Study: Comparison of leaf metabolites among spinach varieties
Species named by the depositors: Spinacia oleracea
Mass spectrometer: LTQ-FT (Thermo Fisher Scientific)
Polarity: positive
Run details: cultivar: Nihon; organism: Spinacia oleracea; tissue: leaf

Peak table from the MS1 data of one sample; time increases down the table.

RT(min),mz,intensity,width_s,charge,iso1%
13.78,377.041,3.1e4,14,-,-
13.81,374.108,2.4e4,9,-,-
13.81,198.112,1.8e4,11,-,-
13.81,166.086,6.1e3,10,-,-
13.84,607.264,6.4e3,24,-,-
13.87,810.433,9.4e3,26,-,-
13.87,359.745,6.9e3,10,-,-
13.92,224.185,1.5e4,10,-,-
13.92,381.035,1.3e4,28,-,-
13.92,239.139,1.1e4,15,-,-
13.92,812.417,9.0e3,29,-,-
13.92,818.410,8.0e3,45,-,-
13.95,236.184,2.5e4,36,-,-
13.95,810.398,1.9e4,51,-,-
13.95,382.029,8.9e3,20,-,-
13.95,553.596,7.4e3,23,-,-
13.98,540.612,4.1e4,83,-,-
13.98,377.041,3.0e4,9,-,-
13.98,609.263,1.5e4,130,-,-
13.98,235.182,1.0e4,17,-,-
14.01,1101.694,2.1e4,370,-,-
14.04,266.232,4.1e4,26,-,-
14.04,1119.723,2.1e4,86,1,45
14.04,224.185,1.5e4,14,-,-
14.04,269.813,7.2e3,18,-,-
14.08,378.031,1.7e4,39,-,-
14.08,249.206,1.6e4,19,-,-
14.08,198.185,1.3e4,12,-,-
14.08,1140.655,7.8e3,14,-,-
14.08,394.301,6.7e3,24,-,-
14.08,378.042,6.4e3,36,-,-
14.08,609.299,5.7e3,71,-,-
14.08,239.211,4.9e3,14,-,-
14.08,610.261,4.8e3,38,-,-
14.11,405.208,4.8e3,16,-,-
14.15,566.153,1.5e4,23,-,-
14.18,239.139,3.1e4,8,-,-
14.21,810.879,1.5e4,132,-,-
14.27,236.184,2.1e4,7,-,-
14.30,380.032,5.1e4,96,-,-
14.30,460.193,1.6e4,7,-,-
14.30,612.207,1.5e4,18,-,-
14.30,812.419,8.0e3,23,-,-
14.30,207.159,7.2e3,15,-,-
14.33,377.041,3.2e4,43,-,-
14.33,379.038,2.8e4,55,-,-
14.33,236.183,2.7e4,6,-,-
14.33,553.260,1.2e4,13,-,-
14.33,143.118,8.8e3,13,-,-
14.41,698.335,7.9e3,15,-,-
14.44,208.116,3.5e4,6,-,-
14.44,378.026,1.4e4,290,-,-
14.47,460.193,2.9e4,8,-,-
14.47,1495.718,2.1e4,15,-,-
14.47,1102.696,1.6e4,274,-,-
14.51,414.284,2.5e4,11,-,-
14.51,726.360,6.5e3,10,-,-
14.54,843.451,1.1e4,11,-,-
14.54,188.019,6.3e3,47,-,-
14.57,304.641,1.2e4,42,-,-
14.57,377.036,5.9e3,19,-,-
14.60,609.263,1.4e4,83,-,-
14.63,384.114,1.4e4,7,-,-
14.63,142.097,1.3e4,30,-,-
14.63,143.118,9.8e3,17,-,-
14.63,607.264,7.2e3,16,-,-
14.65,651.451,2.5e4,12,-,-
14.65,651.251,2.4e4,6,-,-
14.68,249.206,1.6e4,65,-,-
14.73,394.319,9.7e3,17,-,-
14.76,236.184,2.2e4,24,-,-
14.76,188.019,5.9e3,29,-,-
14.83,355.150,8.7e3,12,-,-
14.86,266.232,4.5e4,10,-,-
14.86,810.398,2.3e4,53,2,56
14.89,235.177,1.3e4,99,-,-
14.89,551.351,7.3e3,8,-,-
14.92,224.185,1.8e4,24,-,-
14.92,198.185,1.2e4,22,-,-
14.92,359.750,7.9e3,28,-,-
14.97,381.035,1.1e4,37,-,-
14.97,1120.727,1.1e4,40,-,-
14.97,143.118,9.0e3,16,-,-
15.00,377.041,3.2e4,18,-,-
15.00,539.622,1.1e4,21,-,-
15.00,188.019,6.5e3,31,-,-
15.00,380.023,4.3e3,12,-,-
15.03,376.029,1.7e4,245,-,-
15.03,142.097,1.6e4,31,-,-
15.03,224.185,1.4e4,5,-,-
15.03,541.281,1.4e4,81,-,-
15.03,405.209,6.0e3,21,-,-
15.06,266.232,4.0e4,26,-,-
15.06,746.234,3.3e4,9,-,-
15.06,220.118,2.6e4,16,-,-
15.06,729.208,1.2e4,12,-,-
15.06,195.087,8.2e3,50,-,-
15.09,536.197,1.5e4,6,-,-
15.15,394.303,7.0e3,18,-,-
15.15,1103.700,4.5e3,14,-,-
15.23,266.232,4.1e4,10,1,14
15.23,448.188,4.1e4,10,2,35
15.23,236.184,2.6e4,14,-,-
15.23,142.097,1.5e4,7,-,-
15.23,239.212,4.8e3,18,-,-
15.29,609.299,6.3e3,39,-,-
15.32,539.620,8.7e3,10,-,-
15.32,414.196,7.4e3,13,-,-
15.38,377.041,3.3e4,61,-,-
15.38,199.107,1.7e4,10,-,-
15.38,198.185,1.3e4,26,-,-
15.38,294.264,1.2e4,39,-,-
15.38,143.118,1.1e4,15,-,-
15.38,621.276,1.1e4,53,-,-
15.38,207.159,6.2e3,29,-,-
15.43,158.081,2.0e4,12,-,-
15.43,224.185,1.7e4,29,-,-
15.43,612.227,1.3e4,29,-,-
15.43,1123.675,8.3e3,19,-,-
15.46,249.206,1.5e4,25,-,-
15.46,539.608,9.2e3,25,-,-
15.46,188.019,6.3e3,21,-,-
15.48,199.108,2.2e4,13,-,-
15.48,434.724,2.0e4,7,-,-
15.48,810.377,1.8e4,414,-,-
15.48,315.155,1.6e4,13,-,-
15.51,698.249,1.3e4,10,-,-
15.51,279.159,6.5e3,13,-,-
15.57,267.236,5.4e3,19,-,-
15.60,142.097,1.7e4,45,-,-
15.65,540.612,4.6e4,93,-,-
15.65,394.311,1.1e4,31,-,-
15.65,195.087,9.6e3,10,-,-
15.71,236.184,2.8e4,47,-,-
15.71,379.038,2.6e4,45,-,-
15.71,1139.649,9.5e3,85,-,-
15.71,539.625,9.3e3,27,-,-
15.71,188.019,8.7e3,24,-,-
15.74,143.118,1.0e4,14,-,-
15.74,607.264,8.2e3,90,-,-
15.77,540.946,2.8e4,139,-,-
15.77,812.417,6.5e3,15,-,-
15.80,266.232,4.2e4,39,-,-
15.80,224.185,1.7e4,33,-,-
15.80,359.747,8.8e3,35,-,-
15.80,553.595,6.2e3,28,-,-
15.84,811.918,2.6e4,217,-,-
15.84,536.197,2.4e4,16,-,-
15.84,269.814,8.5e3,48,-,-
15.89,415.197,7.4e3,14,-,-
15.89,195.087,6.3e3,13,-,-
15.92,249.206,1.7e4,37,-,-
15.92,609.263,1.4e4,80,-,-
15.92,376.042,1.3e4,11,-,-
15.92,304.641,1.0e4,59,-,-
15.92,810.947,6.0e3,18,-,-
15.95,1118.720,3.4e4,141,-,-
15.98,256.175,3.0e4,12,-,-
15.98,284.207,9.8e3,12,-,-
15.98,188.019,8.4e3,36,-,-
15.98,378.042,5.0e3,28,-,-
16.01,810.399,1.7e4,58,-,-
16.04,1119.724,2.1e4,138,1,51
16.04,698.249,1.1e4,12,-,-
16.04,382.029,9.8e3,63,-,-
16.08,951.260,3.7e4,9,1,40
16.08,342.175,2.6e4,7,-,-
16.08,474.218,1.6e4,11,-,-
16.08,324.207,9.4e3,57,-,-
16.08,377.035,5.1e3,46,-,-
16.13,812.417,8.1e3,14,-,-
16.13,304.637,5.4e3,19,-,-
16.16,236.184,2.4e4,24,-,-
16.16,224.185,1.3e4,11,-,-
16.16,539.618,7.9e3,14,-,-
16.16,207.159,5.1e3,26,-,-
16.19,342.176,3.2e4,7,-,-
16.19,786.163,2.3e4,9,-,-
16.19,325.149,1.4e4,12,-,-
16.19,312.155,1.0e4,7,-,-
16.19,393.585,8.3e3,11,-,-
16.22,460.090,3.6e4,16,-,-
16.22,198.185,1.3e4,101,-,-
16.22,610.211,1.2e4,18,-,-
16.22,609.299,7.9e3,43,-,-
16.25,356.155,6.9e3,10,-,-
16.28,346.160,5.0e4,6,-,-
16.28,249.206,1.8e4,27,-,-
16.28,810.899,1.5e4,47,-,-
16.31,142.097,1.6e4,23,-,-
16.31,818.412,9.5e3,67,-,-
16.36,336.816,2.2e4,14,-,-
16.39,413.141,2.6e4,12,-,-
16.39,518.736,1.9e4,12,-,-
16.39,664.247,1.3e4,9,-,-
16.39,541.281,1.2e4,42,-,-
16.39,1118.654,4.4e3,16,-,-
16.42,517.227,4.1e4,12,1,39
16.42,552.264,1.9e4,7,-,-
16.42,789.207,1.9e4,9,-,-
16.42,143.118,1.2e4,45,-,-
16.42,188.019,9.2e3,42,-,-
16.42,188.017,4.4e3,40,-,-
16.42,810.447,4.1e3,20,-,-
16.45,386.202,3.0e4,8,-,-
16.45,224.185,1.3e4,20,-,-
16.45,394.301,1.1e4,31,-,-
16.45,380.023,5.8e3,82,-,-
16.48,1139.649,8.6e3,32,-,-
16.52,142.097,1.8e4,12,-,-
16.59,420.222,1.6e4,9,-,-
16.63,266.232,4.9e4,60,-,-
16.63,223.133,1.7e4,9,-,-
16.63,235.182,1.5e4,24,-,-
16.63,1120.726,1.3e4,13,-,-
16.63,391.284,1.1e4,100,-,-
16.63,810.932,1.1e4,15,-,-
16.63,470.357,9.8e3,151,-,-
16.63,359.751,9.7e3,47,-,-
16.66,819.218,5.1e4,10,1,26
16.66,609.263,1.6e4,66,-,-
16.66,142.097,1.6e4,13,-,-
16.66,967.283,1.3e4,6,-,-
16.66,143.118,9.9e3,15,-,-
16.66,294.263,9.8e3,13,-,-
16.66,279.159,6.4e3,24,-,-
16.69,349.488,1.2e4,8,-,-
16.69,394.307,9.0e3,10,-,-
16.73,356.155,1.6e4,12,-,-
16.73,339.128,9.8e3,10,-,-
16.79,710.191,1.6e4,30,-,-
16.79,266.228,6.6e3,37,-,-
16.83,142.097,2.1e4,11,-,-
16.83,612.207,1.5e4,24,-,-
16.83,294.264,9.1e3,28,-,-
16.89,406.134,2.2e4,10,-,-
16.92,102.548,1.7e4,9,-,-
16.92,609.262,1.3e4,51,-,-
16.95,123.062,1.3e4,7,-,-
16.95,102.549,1.3e4,9,-,-
16.95,813.369,1.3e4,10,-,-
16.95,102.548,1.0e4,9,-,-
16.98,737.239,3.9e4,6,-,-
16.98,605.281,3.8e4,11,-,-
16.98,246.120,2.9e4,13,-,-
16.98,379.038,2.4e4,13,-,-
16.98,1495.722,1.9e4,160,-,-
16.98,409.177,1.2e4,10,-,-
17.01,236.184,2.4e4,32,-,-
17.01,376.043,1.5e4,16,-,-
17.05,377.041,3.3e4,50,-,-
17.05,300.201,1.7e4,6,-,-
17.05,394.312,1.0e4,8,-,-
17.08,633.314,4.9e4,5,-,-
17.08,389.108,2.7e4,13,-,-
17.08,791.642,1.4e4,13,-,-
17.11,380.032,5.1e4,9,-,-
17.11,634.116,1.7e4,10,-,-
17.11,541.280,1.2e4,14,-,-
17.17,379.038,2.1e4,17,-,-
17.20,627.155,2.7e4,9,-,-
17.23,198.185,1.1e4,16,-,-
17.28,508.238,1.9e4,10,-,-
17.28,473.201,1.7e4,9,-,-
17.31,266.232,4.8e4,23,-,-
17.31,550.176,4.4e4,21,1,32
17.31,1095.072,4.3e4,5,-,-
17.31,1095.875,4.0e4,5,-,-
17.31,188.019,7.3e3,49,-,-
17.40,791.292,3.6e4,7,-,-
17.40,791.543,3.1e4,7,-,-
17.40,142.098,1.4e4,14,-,-
17.43,380.032,4.9e4,25,-,-
17.43,394.317,9.1e3,25,-,-
17.47,324.207,8.5e3,53,-,-
17.47,267.236,8.0e3,43,-,-
17.52,488.215,1.8e4,11,-,-
17.52,810.899,1.6e4,36,-,-
17.52,236.180,4.8e3,12,-,-
17.55,142.097,2.2e4,35,-,-
17.55,288.134,1.9e4,9,-,-
17.55,381.035,1.2e4,86,-,-
17.55,266.227,4.1e3,24,-,-
17.58,224.185,1.7e4,10,-,-
17.58,1495.719,9.0e3,26,-,-
17.62,457.112,2.4e4,9,-,-
17.65,236.184,2.7e4,15,-,-
17.65,609.264,1.3e4,34,-,-
17.68,1054.049,2.6e4,9,3,122
17.68,539.628,1.1e4,9,-,-
17.68,609.299,6.1e3,70,-,-
17.73,369.165,1.7e4,9,-,-
17.76,380.032,5.2e4,34,-,-
17.76,810.398,1.6e4,41,-,-
17.76,811.438,3.9e3,15,-,-
17.80,377.041,3.6e4,30,-,-
17.80,440.148,2.4e4,8,-,-
17.80,469.353,1.8e4,17,-,-
17.83,818.271,2.3e4,16,-,-
17.83,391.284,1.0e4,26,-,-
17.83,143.118,9.4e3,20,-,-
17.86,536.197,1.6e4,13,-,-
17.86,1123.676,6.7e3,8,-,-
17.86,235.183,5.1e3,26,-,-
17.89,266.232,4.0e4,37,-,-
17.94,1117.887,4.9e4,8,-,-
17.94,804.291,2.0e4,13,-,-
17.94,609.263,1.8e4,20,-,-
17.94,376.044,1.2e4,12,-,-
17.97,345.160,3.1e4,5,-,-
17.97,341.166,2.6e4,8,-,-
17.97,607.201,2.6e4,16,-,-
17.97,224.185,1.7e4,22,-,-
17.97,304.641,8.7e3,19,-,-
17.97,378.042,8.1e3,10,-,-
17.99,408.179,3.5e4,8,-,-
17.99,236.184,2.9e4,8,-,-
18.04,573.312,2.3e4,8,-,-
18.10,249.206,1.6e4,25,-,-
18.13,524.363,4.8e4,7,-,-
18.13,796.027,4.1e4,12,-,-
18.13,786.541,4.1e4,13,-,-
18.13,524.351,3.5e4,9,-,-
18.13,142.097,3.4e4,28,-,-
18.13,359.749,3.0e4,12,-,-
18.13,269.811,2.9e4,14,-,-
18.13,215.849,2.5e4,14,-,-
18.18,377.041,4.2e4,25,-,-
18.25,408.180,2.8e4,8,-,-
18.28,487.192,3.2e4,8,-,-
18.28,812.419,8.6e3,14,-,-
18.31,198.185,9.0e3,9,-,-
18.34,506.223,2.7e4,12,-,-
18.34,471.186,2.1e4,9,-,-
18.34,612.207,1.9e4,17,-,-
18.34,224.185,1.8e4,26,-,-
18.34,381.035,1.3e4,21,-,-
18.34,610.211,8.8e3,19,-,-
18.37,406.164,3.5e4,26,-,-
18.37,1029.987,2.3e4,8,-,-
18.37,541.281,1.2e4,8,-,-
18.42,380.023,4.9e3,19,-,-
18.48,378.031,1.5e4,15,-,-
18.53,143.118,1.1e4,21,-,-
18.56,266.232,4.9e4,21,-,-
18.56,224.185,1.5e4,21,-,-
18.56,391.284,1.2e4,19,-,-
18.59,236.184,3.5e4,55,-,-
18.59,378.040,2.1e4,18,-,-
18.62,198.185,1.8e4,14,-,-
18.65,269.811,3.9e4,16,-,-
18.65,539.624,3.4e4,14,-,-
18.65,792.028,3.4e4,7,-,-
18.65,142.097,3.2e4,30,-,-
18.65,394.320,2.8e4,11,-,-
18.65,269.813,2.6e4,12,-,-
18.65,249.206,1.9e4,30,-,-
18.65,376.029,1.7e4,119,-,-
18.65,810.433,1.5e4,7,-,-
18.69,582.275,3.1e4,10,-,-
18.72,142.097,3.1e4,8,-,-
18.72,394.312,1.8e4,12,-,-
18.76,810.399,2.1e4,23,-,-
18.79,458.165,4.0e4,10,-,-
18.79,143.118,1.1e4,14,-,-
18.82,521.201,5.1e4,9,-,-
18.82,556.238,2.4e4,22,-,-
18.85,391.283,1.0e4,7,-,-
18.85,195.088,8.1e3,18,-,-
18.89,266.232,4.3e4,9,-,-
18.89,610.211,8.4e3,20,-,-
18.92,1007.045,3.0e4,11,3,150
18.92,491.175,2.7e4,14,-,-
18.92,609.264,2.1e4,68,-,-
18.92,469.353,1.7e4,16,-,-
18.92,508.203,1.6e4,9,-,-
18.92,612.208,1.5e4,23,-,-
18.92,280.081,1.2e4,10,-,-
18.92,1048.719,1.2e4,9,-,-
18.95,540.946,2.9e4,61,-,-
18.95,1118.721,2.7e4,23,-,-
18.95,302.123,2.7e4,9,-,-
18.95,611.287,2.4e4,18,-,-
18.95,249.206,1.4e4,9,-,-
18.95,609.218,1.2e4,18,-,-
18.95,609.299,9.3e3,18,-,-
19.00,266.232,4.0e4,18,-,-
19.00,1008.048,2.9e4,9,-,-
19.00,294.264,7.8e3,11,-,-
19.03,536.197,4.1e4,11,-,-
19.06,1021.049,4.8e4,6,-,-
19.06,469.191,4.4e4,8,-,-
19.06,1025.719,2.6e4,17,-,-
19.06,357.118,2.3e4,8,-,-
19.06,224.186,1.7e4,18,-,-
19.10,236.184,4.2e4,17,-,-
19.10,142.097,2.9e4,11,-,-
19.10,376.030,1.5e4,42,-,-
19.13,198.185,1.5e4,8,-,-
19.16,143.118,1.4e4,18,-,-
